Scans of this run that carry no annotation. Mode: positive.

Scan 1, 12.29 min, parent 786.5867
207.102, 7;
217.089, 8;
235.097, 11;
279.086, 37;
297.096, 9;
353.157, 9;
560.322, 6;
565.304, 10;
566.295, 12;
616.378, 6;
617.401, 18;
674.453, 26;
675.467, 12;
677.421, 27;
677.485, 9;
678.421, 17;
679.427, 7;
729.528, 17;
730.531, 13;
783.581, 7;
784.566, 13;
786.585, 100

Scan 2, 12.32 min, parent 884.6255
122.095, 11;
276.713, 6;
302.179, 8;
310.719, 7;
328.164, 5;
346.165, 5;
356.141, 5;
374.157, 26;
375.167, 7;
379.226, 7;
448.230, 5;
600.350, 5;
690.483, 5;
712.482, 9;
772.500, 10;
824.611, 11;
825.603, 6;
826.620, 7;
827.627, 5;
882.631, 10;
882.650, 11;
884.620, 100

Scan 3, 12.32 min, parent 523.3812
142.940, 11;
250.250, 5;
270.317, 8;
282.284, 6;
298.347, 6;
476.476, 4;
506.503, 11;
507.504, 4;
509.413, 7;
521.359, 7;
523.381, 100

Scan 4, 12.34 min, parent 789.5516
189.091, 2;
207.103, 3;
217.086, 3;
233.082, 3;
235.096, 4;
251.091, 3;
261.075, 3;
279.086, 21;
280.090, 5;
297.097, 8;
505.277, 4;
617.403, 8;
618.407, 4;
674.460, 3;
677.424, 8;
678.430, 3;
729.526, 13;
730.531, 5;
731.533, 2;
786.587, 7;
787.587, 5;
789.549, 100

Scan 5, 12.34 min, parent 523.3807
168.994, 2;
236.109, 2;
286.179, 2;
506.509, 2;
523.379, 100

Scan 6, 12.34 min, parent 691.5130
114.140, 2;
305.175, 1;
450.255, 2;
465.250, 2;
466.252, 2;
467.263, 6;
468.263, 3;
469.264, 2;
505.310, 2;
577.374, 6;
578.374, 3;
579.387, 14;
580.388, 6;
688.646, 2;
689.355, 2;
689.499, 21;
691.512, 100

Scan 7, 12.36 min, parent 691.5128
195.089, 4;
449.240, 2;
450.273, 3;
465.247, 4;
466.251, 2;
467.260, 5;
468.267, 5;
577.366, 7;
578.376, 4;
579.386, 29;
580.393, 11;
689.497, 16;
691.513, 100

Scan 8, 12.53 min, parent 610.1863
147.065, 15;
149.045, 21;
167.055, 21;
221.084, 31;
239.095, 47;
267.000, 37;
268.004, 14;
281.051, 23;
285.010, 52;
286.012, 14;
299.061, 42;
300.061, 16;
301.060, 17;
346.983, 11;
355.069, 100;
356.071, 25;
357.068, 26;
400.983, 18;
401.980, 14;
402.980, 15;
418.991, 13;
610.184, 82

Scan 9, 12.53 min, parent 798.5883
500.267, 3;
556.322, 3;
574.324, 4;
575.343, 6;
686.455, 21;
687.458, 11;
688.457, 3;
743.536, 4;
744.549, 4;
777.610, 3;
795.579, 3;
796.480, 3;
796.598, 27;
798.585, 100

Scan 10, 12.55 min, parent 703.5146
352.002, 1;
367.137, 2;
461.251, 1;
462.239, 1;
479.264, 12;
479.347, 1;
480.260, 4;
535.323, 1;
591.387, 25;
592.389, 10;
593.388, 4;
593.634, 1;
634.542, 1;
637.476, 1;
637.523, 1;
645.494, 1;
699.439, 1;
700.580, 1;
701.478, 1;
701.548, 3;
701.621, 2;
703.512, 100

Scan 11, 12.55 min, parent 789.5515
143.083, 7;
187.074, 5;
205.086, 6;
215.068, 10;
233.082, 9;
237.818, 7;
251.086, 6;
261.069, 8;
279.087, 39;
297.099, 26;
298.095, 5;
353.160, 7;
534.380, 6;
617.410, 6;
628.577, 10;
673.496, 7;
729.520, 8;
730.529, 6;
784.969, 7;
786.580, 7;
787.604, 81;
789.554, 100

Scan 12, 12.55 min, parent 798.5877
406.159, 6;
463.225, 7;
556.318, 5;
574.334, 13;
686.456, 13;
687.459, 8;
688.465, 8;
742.508, 4;
796.599, 29;
796.806, 4;
798.587, 100

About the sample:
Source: Cyanobacteria
MS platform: maXis
Preparation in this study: Crude extracts of field-collected cyanobacteria analysed by LC-MS/MS on a Bruker maXis instrument.
Method: maXis LC-MS/MS
Material: field-collected marine cyanobacteria crude extract
Study: Marine Cyanobacteria of Panamanian and Red Sea Origin
